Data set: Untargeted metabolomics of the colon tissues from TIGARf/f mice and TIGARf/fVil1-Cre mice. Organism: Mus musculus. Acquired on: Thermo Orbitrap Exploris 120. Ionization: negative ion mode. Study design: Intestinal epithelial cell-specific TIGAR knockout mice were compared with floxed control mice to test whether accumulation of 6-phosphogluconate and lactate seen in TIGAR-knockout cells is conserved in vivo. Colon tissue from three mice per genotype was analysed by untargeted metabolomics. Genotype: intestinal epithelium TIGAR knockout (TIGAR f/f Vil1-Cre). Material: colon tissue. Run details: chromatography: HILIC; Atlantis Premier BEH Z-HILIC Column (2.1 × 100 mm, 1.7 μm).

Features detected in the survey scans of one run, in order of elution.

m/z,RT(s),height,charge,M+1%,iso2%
1004.6475,317,3.8e5,-,-,-
580.1218,317,1.8e6,-,-,-
147.0429,317,1.7e6,-,-,-
253.0500,317,1.3e6,-,-,-
246.9918,317,5.7e5,-,-,-
592.1218,317,4.9e5,-,-,-
119.0350,317,4.4e5,-,-,-
104.0603,317,3.6e5,-,-,-
403.5551,317,2.9e6,-,-,-
168.0278,317,2.6e6,-,-,-
175.0248,317,7.7e5,-,-,-
337.0631,317,6.6e5,-,-,-
396.0600,318,7.2e5,-,-,-
432.5761,318,6.4e5,-,-,-
777.2071,318,6.4e5,-,-,-
937.1501,318,3.6e5,-,-,-
808.1184,318,1.8e6,1,38,-
214.0721,318,9.9e5,-,-,-
331.0550,318,9.5e5,-,-,-
204.0513,318,8.0e5,-,-,-
817.1219,318,5.6e5,-,-,-
315.0686,318,1.2e6,-,-,-
378.0429,318,1.1e6,-,-,-
795.1393,318,9.6e5,-,-,-
330.0766,318,5.5e5,-,-,-
581.1250,318,4.3e5,-,-,-
262.0392,318,8.7e5,-,-,-
958.1276,318,7.6e5,-,-,-
165.9602,318,7.2e5,-,-,-
148.0526,318,6.6e5,-,-,-
301.0529,318,6.5e5,-,-,-
606.9056,318,5.1e5,-,-,-
201.0710,319,2.2e6,-,-,-
442.0728,319,1.4e6,-,-,-
404.0567,319,1.0e6,-,-,-
936.1471,319,7.9e5,-,-,-
241.0119,319,9.2e5,-,-,-
464.0547,319,5.3e5,-,-,-
541.1174,319,4.0e5,-,-,-
351.0146,319,3.8e5,-,-,-
673.0916,319,3.5e5,-,-,-
133.0273,319,1.0e6,-,-,-
72.0091,319,9.7e5,-,-,-
306.0290,319,8.2e5,-,-,-
323.0473,319,6.2e5,-,-,-
444.0310,319,5.7e5,-,-,-
569.0653,319,1.7e6,1,18,-
203.0822,319,8.2e5,-,-,-
110.9853,319,8.1e5,-,-,-
276.0457,319,5.9e5,-,-,-
321.9853,319,5.4e5,-,-,-
280.0132,319,4.0e5,-,-,-
273.3438,319,3.7e5,-,-,-
428.0572,320,3.0e6,1,14,-
70.0298,320,5.0e5,-,-,-
505.0056,320,4.5e5,-,-,-
585.0394,320,4.3e5,-,-,-
281.2486,320,3.8e5,-,-,-
87.0088,320,2.3e6,-,-,-
163.0248,320,1.2e6,-,-,-
115.9207,320,8.0e5,-,-,-
100.9336,320,1.2e6,-,-,-
269.0878,320,1.1e6,-,-,-
214.0208,320,7.5e5,-,-,-
450.0392,320,6.4e5,-,-,-
159.0299,320,5.3e5,-,-,-
315.0222,320,4.7e5,-,-,-
207.0147,320,4.7e5,-,-,-
231.9555,320,4.1e5,-,-,-
363.0371,320,3.7e6,1,12,-
105.0194,320,1.7e6,-,-,-
309.0317,320,1.3e6,1,14,-
125.9653,320,7.6e5,-,-,-
259.0130,320,6.6e5,-,-,-
303.0236,320,6.5e5,-,-,-
272.0446,320,5.5e5,-,-,-
605.0590,320,5.4e5,-,-,-
309.0193,320,4.1e5,-,-,-
362.0407,321,1.1e6,-,-,-
173.0092,321,8.5e5,-,-,-
143.9759,321,8.2e5,-,-,-
331.0136,321,7.0e5,-,-,-
636.1992,321,6.2e5,-,-,-
272.0542,321,4.1e5,-,-,-
131.0351,321,3.6e5,-,-,-
193.0353,321,1.9e6,-,-,-
72.9931,321,5.0e5,-,-,-
448.1029,321,3.9e5,-,-,-
346.9869,321,3.9e5,-,-,-
295.0935,321,3.5e5,-,-,-
113.0245,321,4.5e5,-,-,-
98.0248,321,4.1e5,-,-,-
478.0475,321,3.9e5,1,22,-
280.1038,321,3.8e5,1,27,-
261.0728,322,1.6e6,1,13,-
231.0623,322,1.4e6,-,-,-
203.0230,322,4.2e5,-,-,-
154.0122,322,4.1e5,-,-,-
193.0354,322,1.3e6,-,-,-
134.0472,322,8.9e5,1,7,-
426.1613,322,4.0e5,-,-,-
133.0143,322,1.9e6,-,-,-
274.1045,322,6.4e5,1,10,-
201.0255,323,2.6e6,1,13,4
200.0565,323,1.7e6,1,11,-
225.0993,323,1.7e6,1,11,-
217.0078,323,8.3e5,-,-,-
87.0088,323,6.1e5,-,-,-
134.8947,323,4.6e5,-,-,-
83.0251,323,6.4e5,-,-,-
345.0099,323,5.5e5,1,13,-
194.9058,323,6.3e5,-,-,-
203.0231,323,4.0e5,1,9,-
133.0143,324,8.9e5,-,-,-
377.1132,325,1.1e6,1,15,2
194.9059,325,6.7e5,-,-,-
296.0082,325,1.8e6,-,-,-
193.0354,325,9.9e5,-,-,-
278.0130,325,4.3e5,1,8,-
566.1575,325,1.8e6,1,21,7
141.0170,325,1.8e6,-,-,-
224.0235,325,8.0e5,1,9,-
161.0455,325,5.2e5,1,8,-
357.1033,325,4.9e5,1,13,-
124.0074,325,9.8e5,-,-,-
83.0251,325,6.5e5,-,-,-
253.0500,325,4.1e5,1,7,-
678.8206,325,3.5e5,-,-,-
130.0510,326,3.9e5,-,-,-
334.1257,326,3.6e6,1,13,2
174.0408,326,3.5e6,1,6,-
239.0344,326,1.1e6,1,8,5
160.0615,326,9.1e5,-,-,-
316.1151,326,5.0e5,1,16,-
261.0163,326,4.0e5,1,6,-
146.9660,326,1.2e6,-,-,-
304.1151,326,3.8e5,1,16,-
141.0170,327,1.8e6,1,6,-
112.0517,327,2.7e6,-,-,-
170.0459,327,7.5e5,1,7,-
73.0295,328,8.1e5,-,-,-
134.0472,328,7.2e5,-,-,-
351.1192,328,4.0e5,1,21,-
182.0435,328,1.1e6,1,9,-
116.0717,328,5.3e5,-,-,-
472.6539,328,3.7e5,2,42,-
115.0037,328,2.2e6,1,5,-
78.9590,328,1.2e6,-,-,-
259.0184,328,9.2e5,1,7,-
142.0510,328,8.2e5,1,7,-
99.0088,328,7.1e5,-,-,-
112.0404,329,7.2e5,-,-,-
156.0303,329,2.6e6,1,8,-
71.0138,329,7.2e5,-,-,-
371.0703,329,4.8e5,-,-,-
337.0777,329,1.2e6,1,14,-
182.0459,329,5.1e5,1,14,-
133.0143,329,1.2e6,-,-,-
272.0888,329,1.1e6,1,14,-
200.0564,329,1.0e6,1,10,-
273.9661,329,8.8e5,-,-,-
382.0999,330,1.9e6,1,16,-
87.0087,330,6.6e5,-,-,-
554.1140,330,6.1e5,-,-,-
558.9977,330,4.0e5,-,-,-
111.0088,330,2.5e6,1,6,-
96.9696,330,2.0e6,-,-,-
365.0015,330,1.3e6,1,11,-
74.0247,330,9.0e5,-,-,-
165.0404,330,6.9e5,-,-,-
537.0155,330,6.5e5,-,-,-
509.0913,330,3.9e5,1,24,-
212.9626,330,3.5e5,-,-,-
271.9315,331,8.6e5,1,25,-
105.0194,331,6.9e5,-,-,-
74.0328,331,6.4e5,-,-,-
363.0327,331,5.1e5,-,-,-
541.0353,331,5.1e5,1,26,-
268.9372,331,5.1e5,-,-,-
371.0187,331,4.9e5,-,-,-
402.9864,331,3.5e5,-,-,-
101.0244,331,1.3e6,-,-,-
178.8842,331,4.4e5,-,-,-
713.0491,331,3.8e5,1,28,-
519.0534,331,2.9e6,1,17,4
258.0385,331,2.2e6,1,7,-
252.0184,331,1.3e6,1,8,6
366.9651,331,1.2e6,-,-,-
250.9727,331,8.6e5,-,-,-
240.0184,331,4.5e5,-,-,-
408.0463,331,1.5e6,-,-,-
401.0251,331,9.6e5,1,10,-
800.0701,331,6.7e5,1,24,-
303.0487,331,4.9e5,-,-,-
203.0866,332,1.0e6,-,-,-
85.0043,332,4.2e5,-,-,-
318.5117,332,3.6e5,-,-,-
695.0866,332,1.0e6,1,20,-
369.0212,332,9.7e5,-,-,-
348.0363,332,5.2e5,-,-,-
